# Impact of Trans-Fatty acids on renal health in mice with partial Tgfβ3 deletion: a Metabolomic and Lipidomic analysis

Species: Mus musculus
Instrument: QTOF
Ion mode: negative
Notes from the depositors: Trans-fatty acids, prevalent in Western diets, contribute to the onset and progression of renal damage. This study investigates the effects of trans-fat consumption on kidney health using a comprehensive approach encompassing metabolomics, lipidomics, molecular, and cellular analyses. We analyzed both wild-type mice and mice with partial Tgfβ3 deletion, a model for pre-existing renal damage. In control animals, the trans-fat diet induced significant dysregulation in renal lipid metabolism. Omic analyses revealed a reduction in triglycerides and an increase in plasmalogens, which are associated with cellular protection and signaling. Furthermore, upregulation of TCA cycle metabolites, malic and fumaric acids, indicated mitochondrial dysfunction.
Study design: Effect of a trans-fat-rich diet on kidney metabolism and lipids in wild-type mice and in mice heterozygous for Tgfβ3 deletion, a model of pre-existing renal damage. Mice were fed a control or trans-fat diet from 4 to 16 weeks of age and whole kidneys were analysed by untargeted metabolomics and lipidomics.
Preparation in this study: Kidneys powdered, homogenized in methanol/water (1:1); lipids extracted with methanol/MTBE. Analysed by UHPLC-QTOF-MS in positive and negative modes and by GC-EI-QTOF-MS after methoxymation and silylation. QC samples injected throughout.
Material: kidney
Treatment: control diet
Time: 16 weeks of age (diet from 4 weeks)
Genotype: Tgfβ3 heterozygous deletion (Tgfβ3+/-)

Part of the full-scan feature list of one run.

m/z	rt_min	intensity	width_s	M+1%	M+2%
777.414	17.34	1.3e3	13	-	-
1000.583	17.34	1.2e3	35	-	-
188.948	17.34	1.1e3	22	-	-
991.632	17.34	9.6e2	38	-	-
685.562	17.35	1.7e3	23	48	-
144.959	17.35	1.0e3	32	-	-
844.548	17.35	9.7e2	17	-	-
1022.177	17.37	1.5e3	196	-	-
1337.868	17.37	1.0e3	10	75	-
923.647	17.39	3.0e3	37	-	-
1001.586	17.39	1.3e3	31	-	-
96.939	17.40	9.3e2	13	-	-
255.942	17.42	1.2e3	96	-	-
295.992	17.44	2.0e3	110	-	-
1029.123	17.44	1.1e3	87	-	-
426.891	17.44	9.7e2	6	-	-
1038.153	17.45	1.8e3	182	-	-
225.916	17.45	1.3e3	338	-	-
494.877	17.45	9.9e2	36	-	-
854.671	17.49	2.6e3	11	-	-
924.649	17.49	2.0e3	33	-	-
429.048	17.49	1.1e3	54	-	-
448.977	17.49	1.1e3	56	-	-
149.907	17.49	9.4e2	25	-	-
370.003	17.50	2.6e3	413	-	-
956.610	17.50	1.3e3	17	-	-
123.878	17.50	9.3e2	32	-	-
858.665	17.54	2.1e3	28	-	-
681.579	17.54	1.5e3	11	57	-
330.953	17.54	1.4e3	44	-	-
654.560	17.54	1.2e3	11	-	-
523.989	17.54	1.1e3	57	-	-
746.046	17.54	9.8e2	60	-	-
753.478	17.55	2.1e3	13	44	-
1044.118	17.55	1.2e3	170	-	-
875.685	17.57	3.2e3	26	62	-
1027.126	17.57	1.5e3	173	-	-
166.994	17.57	1.1e3	62	-	-
353.202	17.59	2.2e3	342	-	-
1028.123	17.59	1.9e3	63	-	-
252.997	17.59	1.9e3	219	-	-
449.972	17.59	1.3e3	59	-	-
329.959	17.59	1.0e3	39	-	-
376.950	17.60	9.5e2	24	-	-
844.682	17.62	2.8e3	13	53	-
598.008	17.62	1.1e3	57	-	-
890.690	17.64	2.0e3	12	71	-
684.615	17.64	2.0e3	11	-	-
181.926	17.64	1.7e3	263	-	-
672.027	17.64	1.1e3	65	-	-
378.080	17.64	1.0e3	8	-	-
838.400	17.67	2.9e3	10	54	75
858.459	17.67	2.6e3	10	58	-
876.623	17.67	2.6e3	15	64	-
829.505	17.67	2.6e3	10	59	-
255.010	17.67	1.6e3	64	-	-
803.506	17.67	1.3e3	11	56	-
844.477	17.67	1.2e3	8	-	-
138.907	17.67	1.1e3	80	-	-
652.587	17.69	9.5e2	7	-	-
820.064	17.69	9.3e2	73	-	-
114.949	17.70	1.3e3	150	-	-
327.184	17.70	1.2e3	719	-	-
685.618	17.70	1.0e3	7	-	-
858.622	17.72	3.2e3	55	50	-
882.619	17.72	2.6e3	88	-	-
126.936	17.72	1.2e3	54	-	-
1040.126	17.74	2.2e3	197	-	-
1042.121	17.75	2.1e3	197	-	-
1070.701	17.75	1.2e3	12	-	-
136.863	17.75	1.0e3	33	-	-
755.505	17.77	2.8e3	16	42	-
1180.793	17.77	2.7e3	11	73	32
737.593	17.79	1.4e3	24	-	-
768.537	17.79	1.2e3	10	-	-
97.946	17.79	1.1e3	16	-	-
188.944	17.79	9.8e2	24	-	-
786.447	17.80	1.7e3	18	61	48
796.478	17.80	1.6e3	15	-	-
680.575	17.80	1.6e3	12	-	-
787.609	17.80	1.2e3	17	78	-
707.594	17.82	2.2e3	12	45	-
753.505	17.82	1.4e3	17	-	-
758.591	17.82	1.2e3	12	-	-
644.599	17.82	1.1e3	11	-	-
689.536	17.84	1.7e3	12	-	-
848.509	17.84	1.1e3	10	-	-
772.541	17.84	1.1e3	12	-	-
239.904	17.84	9.7e2	23	-	-
679.508	17.84	9.3e2	8	-	-
804.372	17.85	1.1e3	12	-	-
117.932	17.85	9.6e2	49	-	-
777.511	17.87	2.2e3	15	-	-
99.945	17.87	1.2e3	15	-	-
806.371	17.87	1.1e3	13	-	-
236.949	17.87	1.1e3	25	-	-
743.456	17.87	1.0e3	9	-	-
710.630	17.92	2.0e3	13	47	-
818.399	17.92	1.6e3	15	-	-
911.646	17.92	1.0e3	20	-	-
792.610	17.94	2.1e3	63	-	-
883.626	17.94	1.5e3	70	-	-
177.956	17.94	1.0e3	61	-	-
863.685	17.95	1.5e3	21	-	-
1054.147	17.95	1.4e3	165	-	-
1052.149	17.97	3.4e3	178	-	-
780.584	17.97	1.7e3	48	-	-
968.630	17.97	1.1e3	8	-	-
256.933	17.99	1.1e3	8	-	-
874.697	18.00	2.6e3	15	-	-
834.666	18.00	2.1e3	19	-	-
803.574	18.00	1.4e3	29	-	-
864.685	18.00	9.9e2	16	-	-
900.649	18.02	3.4e3	29	-	-
166.995	18.02	1.1e3	110	-	-
355.987	18.02	9.8e2	57	-	-
968.636	18.04	1.4e3	17	-	-
962.605	18.04	1.1e3	34	-	-
218.884	18.04	1.1e3	17	-	-
1098.184	18.04	9.5e2	51	-	-
772.583	18.05	1.2e3	20	-	-
754.574	18.05	9.8e2	26	-	-
1053.148	18.07	2.1e3	175	-	-
771.638	18.07	1.4e3	28	-	-
207.973	18.07	1.0e3	51	-	-
901.652	18.09	1.4e3	23	-	-
999.570	18.09	1.1e3	21	-	-
821.630	18.09	9.8e2	26	-	-
976.585	18.10	1.8e3	28	-	-
974.619	18.10	1.6e3	23	62	-
967.633	18.12	2.0e3	26	-	-
228.990	18.12	9.4e2	13	-	-
1041.125	18.15	1.9e3	170	-	-
793.614	18.15	1.2e3	47	-	-
977.587	18.17	1.9e3	28	-	-
90.998	18.20	1.2e3	80	-	-
763.608	18.22	1.4e3	13	-	-
872.681	18.24	1.8e3	12	61	-
826.676	18.24	9.8e2	8	-	-
838.573	18.25	1.5e3	6	-	-
776.428	18.27	2.0e3	16	-	-
1043.121	18.29	1.5e3	177	-	-
766.400	18.29	1.2e3	17	62	81
786.457	18.29	1.0e3	8	-	-
173.909	18.29	9.6e2	25	-	-
777.521	18.30	1.5e3	10	-	-
757.505	18.30	1.2e3	9	-	-
256.935	18.32	1.4e3	35	-	-
426.891	18.32	1.1e3	26	-	-
330.953	18.35	1.3e3	23	-	-
807.520	18.37	2.2e3	14	62	-
816.415	18.39	3.0e3	14	51	65
836.473	18.39	2.1e3	14	54	-
812.465	18.39	1.2e3	10	-	-
1025.586	18.40	9.7e2	52	-	-
781.521	18.42	1.3e3	14	66	-
819.417	18.42	1.1e3	13	-	-
755.493	18.44	2.3e3	12	60	61
834.619	18.44	1.4e3	45	-	-
683.595	18.45	1.6e3	9	-	-
656.576	18.45	1.4e3	9	-	-
255.941	18.47	1.3e3	103	-	-
218.884	18.47	9.6e2	15	-	-
1029.123	18.49	9.9e2	133	-	-
99.945	18.52	1.1e3	13	-	-
670.029	18.54	1.7e3	221	-	-
429.048	18.55	1.1e3	95	-	-
130.888	18.57	1.2e3	31	-	-
1088.159	18.59	9.7e2	134	-	-
858.619	18.60	1.4e3	22	-	-
149.908	18.60	9.4e2	8	-	-
848.656	18.64	1.0e3	16	-	-
834.672	18.65	1.9e3	46	-	-
1113.170	18.65	1.1e3	173	-	-
789.624	18.67	3.4e3	15	61	-
924.672	18.67	1.4e3	8	-	-
988.622	18.67	1.2e3	69	63	-
188.947	18.67	1.0e3	29	-	-
781.508	18.69	3.2e3	11	57	-
682.592	18.69	2.2e3	10	-	-
709.610	18.69	1.9e3	13	54	-
92.902	18.70	1.2e3	27	-	-
646.613	18.70	1.2e3	10	-	-
994.651	18.70	1.1e3	62	-	-
820.064	18.70	1.0e3	157	-	-
774.555	18.70	1.0e3	11	-	-
784.516	18.70	9.8e2	11	-	-
776.555	18.70	9.4e2	7	-	-
803.448	18.72	1.0e3	9	-	-
1003.602	18.74	1.7e3	63	-	-
847.649	18.74	1.2e3	48	-	-
792.416	18.75	1.5e3	13	44	83
356.030	18.75	1.1e3	164	-	-
812.475	18.75	1.1e3	14	-	-
713.593	18.75	1.0e3	10	-	-
802.446	18.77	1.6e3	15	-	-
376.950	18.77	1.2e3	106	-	-
797.654	18.77	1.1e3	68	-	-
860.634	18.77	9.9e2	7	-	-
144.959	18.77	9.7e2	63	-	-
430.008	18.80	1.2e3	108	-	-
397.227	18.80	1.2e3	406	-	-
299.935	18.85	3.4e3	350	-	-
1002.597	18.85	1.7e3	63	-	-
449.971	18.85	1.5e3	222	-	-
147.940	18.85	1.0e3	16	-	-
330.953	18.87	1.8e3	24	-	-
668.619	18.87	1.6e3	12	-	-
993.649	18.89	2.0e3	63	-	-
523.989	18.89	1.2e3	163	-	-
371.005	18.89	9.4e2	50	-	-
596.009	18.94	1.8e3	221	55	-
790.597	18.94	9.4e2	21	-	-
877.700	18.95	2.3e3	37	-	-
534.019	18.95	1.7e3	140	-	-
444.019	18.95	1.0e3	192	-	-
188.947	18.97	1.2e3	20	-	-
459.003	18.99	2.9e3	232	-	-
914.665	19.00	9.7e2	37	-	-
709.609	19.02	3.0e3	11	55	-
682.591	19.02	2.5e3	10	55	40
789.544	19.02	1.4e3	17	-	-
774.555	19.02	1.2e3	14	-	-
760.606	19.02	1.1e3	10	-	-
465.920	19.02	1.0e3	79	-	-
776.555	19.02	1.0e3	10	-	-
773.478	19.02	1.0e3	9	-	-
646.614	19.04	1.7e3	12	47	-
771.481	19.04	1.1e3	8	-	-
218.885	19.05	9.6e2	9	-	-
818.067	19.07	1.1e3	334	-	-
712.646	19.10	3.2e3	14	44	-
847.679	19.14	2.0e3	52	-	-
779.543	19.14	1.7e3	13	53	-
913.662	19.14	1.6e3	46	-	-
1097.195	19.14	1.4e3	217	-	-
878.704	19.14	1.4e3	39	-	-
521.992	19.15	2.0e3	221	-	-
180.917	19.15	1.5e3	141	-	-
769.507	19.15	1.1e3	10	-	-
765.623	19.17	1.0e3	22	-	-
1103.141	19.19	1.4e3	173	84	-
1098.189	19.19	1.3e3	142	-	-
99.945	19.19	1.0e3	17	-	-
952.107	19.20	1.1e3	251	-	-
293.987	19.22	2.5e3	450	-	-
118.943	19.22	9.3e2	55	-	-
460.001	19.24	1.9e3	220	-	-
448.976	19.25	1.3e3	203	-	-
426.891	19.25	9.5e2	38	-	-
339.988	19.27	2.4e3	411	-	-
1117.140	19.29	1.6e3	147	-	-
191.931	19.29	9.8e2	10	-	-
1100.146	19.30	1.7e3	159	-	-
166.866	19.30	1.6e3	172	-	-
266.151	19.30	1.4e3	308	-	-
366.907	19.32	9.3e2	45	-	-
1102.142	19.35	2.0e3	166	-	-
1118.137	19.37	1.2e3	175	-	-
297.047	19.37	1.0e3	110	-	-
1116.140	19.39	2.1e3	170	-	-
1114.147	19.40	2.1e3	168	-	-
198.892	19.40	1.1e3	44	-	-
1110.173	19.42	1.9e3	195	98	90
1124.169	19.45	3.0e3	177	-	-
1101.145	19.45	1.8e3	146	-	-
1096.194	19.45	1.4e3	210	-	-
305.864	19.45	1.0e3	11	-	-
294.954	19.47	9.4e2	31	-	-
1128.166	19.49	1.3e3	183	-	-
233.861	19.49	1.0e3	137	-	-
1126.168	19.50	2.7e3	176	-	-
1115.145	19.50	1.9e3	162	-	-
123.878	19.50	1.3e3	219	-	-
275.906	19.50	9.4e2	15	-	-
1127.167	19.57	1.8e3	174	-	-
871.690	19.57	1.2e3	44	57	-
61.989	19.57	1.1e3	48	-	-
330.952	19.59	1.5e3	13	-	-
202.930	19.59	1.2e3	204	-	-
201.896	19.62	1.2e3	214	-	-
804.461	19.64	2.8e3	13	60	53
785.536	19.64	1.8e3	11	-	-
814.489	19.64	1.7e3	14	-	-
794.431	19.65	2.4e3	12	46	71
814.100	19.65	1.2e3	504	-	-
336.859	19.70	9.4e2	10	-	-
1005.618	19.72	1.6e3	51	-	-
849.664	19.72	1.0e3	32	-	-
706.636	19.72	9.4e2	8	-	-
671.029	19.75	1.0e3	160	-	-
1125.170	19.79	2.7e3	178	-	-
1027.603	19.79	9.8e2	38	-	-
711.625	19.80	2.9e3	11	47	-
648.630	19.80	1.3e3	13	-	-
110.977	19.80	1.0e3	7	-	-
776.572	19.80	9.8e2	10	-	-
684.606	19.82	2.4e3	9	43	47
762.623	19.82	9.7e2	10	-	-
198.892	19.84	1.1e3	29	-	-
97.946	19.84	1.0e3	56	-	-
996.667	19.84	1.0e3	48	-	-
340.856	19.85	1.0e3	5	-	-
697.645	19.85	9.5e2	7	-	-
990.636	19.87	1.1e3	39	-	-
929.684	19.92	1.2e3	68	-	-
995.664	19.94	1.9e3	46	-	-
1174.165	19.99	1.8e3	165	-	-
666.065	19.99	1.1e3	363	-	-
305.862	19.99	1.1e3	21	-	-
68.996	19.99	1.1e3	76	-	-
730.051	19.99	1.0e3	134	-	-
745.955	19.99	1.0e3	11	-	-
255.943	20.00	9.5e2	9	-	-
236.949	20.02	1.1e3	111	-	-
444.018	20.02	1.0e3	80	-	-
1185.193	20.04	1.7e3	136	-	-
1004.613	20.05	1.6e3	49	-	-
90.998	20.05	1.1e3	9	-	-
250.984	20.05	9.8e2	11	-	-
110.978	20.09	1.4e3	17	-	-
281.950	20.09	9.6e2	19	-	-
381.232	20.10	1.0e3	25	-	-
421.841	20.10	9.6e2	23	-	-
376.949	20.12	1.2e3	50	-	-
188.948	20.14	1.2e3	66	-	-
307.969	20.14	1.0e3	21	-	-
374.955	20.15	2.5e3	160	-	-
256.935	20.15	1.7e3	200	-	-
889.119	20.15	9.5e2	19	-	-
110.982	20.17	1.1e3	18	-	-
1184.192	20.19	1.6e3	154	-	-
188.942	20.19	1.3e3	9	-	-
697.653	20.20	9.9e2	6	-	-
892.087	20.20	9.8e2	22	-	-
188.933	20.22	1.3e3	17	-	-
305.861	20.22	1.1e3	13	-	-
301.932	20.24	1.7e3	223	-	-
522.991	20.25	1.2e3	158	-	-
740.082	20.27	1.3e3	414	-	-
465.919	20.27	1.0e3	128	-	-
204.942	20.29	1.0e3	27	-	-
201.941	20.29	9.4e2	10	-	-
202.933	20.30	1.3e3	41	-	-
184.887	20.30	1.0e3	15	-	-
746.045	20.30	1.0e3	208	-	-
744.049	20.32	1.5e3	387	-	-
656.032	20.34	9.6e2	36	-	-
398.885	20.35	9.3e2	4	-	-
191.930	20.37	1.1e3	55	-	-
363.927	20.39	1.0e3	38	-	-
598.008	20.40	1.2e3	221	-	-
672.026	20.42	1.2e3	219	-	-
110.980	20.42	1.1e3	19	-	-
740.678	20.42	1.1e3	22	-	-
324.887	20.42	1.1e3	21	-	-
1177.160	20.44	1.5e3	170	-	-
371.004	20.44	9.6e2	96	-	-
254.987	20.44	9.4e2	10	-	-
708.651	20.45	1.1e3	8	-	-
597.009	20.47	9.4e2	69	-	-
178.950	20.49	1.1e3	16	-	-
282.009	20.50	9.7e2	13	-	-
447.975	20.52	3.1e3	157	-	-
308.859	20.52	1.1e3	32	-	-
97.946	20.52	1.1e3	42	-	-
281.949	20.52	9.5e2	7	-	-
1175.164	20.54	1.6e3	164	115	-
1178.155	20.54	1.2e3	161	-	-
954.104	20.55	1.0e3	165	-	-
1191.159	20.57	1.4e3	150	-	-
236.947	20.59	1.1e3	42	-	-
1200.187	20.60	2.3e3	154	-	-
309.859	20.60	9.5e2	7	-	-
311.962	20.62	1.2e3	169	-	-
188.932	20.64	1.3e3	11	-	-
150.962	20.64	1.2e3	35	-	-
1187.187	20.64	1.0e3	156	-	-
1188.168	20.65	1.6e3	158	-	-
511.821	20.65	1.1e3	45	-	-
336.877	20.67	1.3e3	13	-	-
1049.933	20.69	9.4e2	30	-	-
188.946	20.70	1.4e3	15	-	-
141.889	20.70	1.0e3	14	-	-
262.911	20.70	1.0e3	12	-	-
1036.993	20.70	9.6e2	183	-	-
1199.189	20.72	2.1e3	161	-	-
1189.165	20.72	1.5e3	168	-	-
281.952	20.72	9.7e2	20	-	-
1094.928	20.74	1.5e3	345	-	-
239.904	20.74	1.0e3	42	-	-
1186.189	20.75	1.7e3	149	-	-
1170.212	20.75	1.1e3	151	-	-
476.831	20.75	1.0e3	14	-	-
311.964	20.75	9.5e2	7	-	-
1198.188	20.77	2.1e3	163	-	-
1201.186	20.77	1.5e3	171	-	-
452.922	20.77	1.1e3	22	-	-
116.986	20.79	1.1e3	8	-	-
356.030	20.79	1.0e3	28	-	-
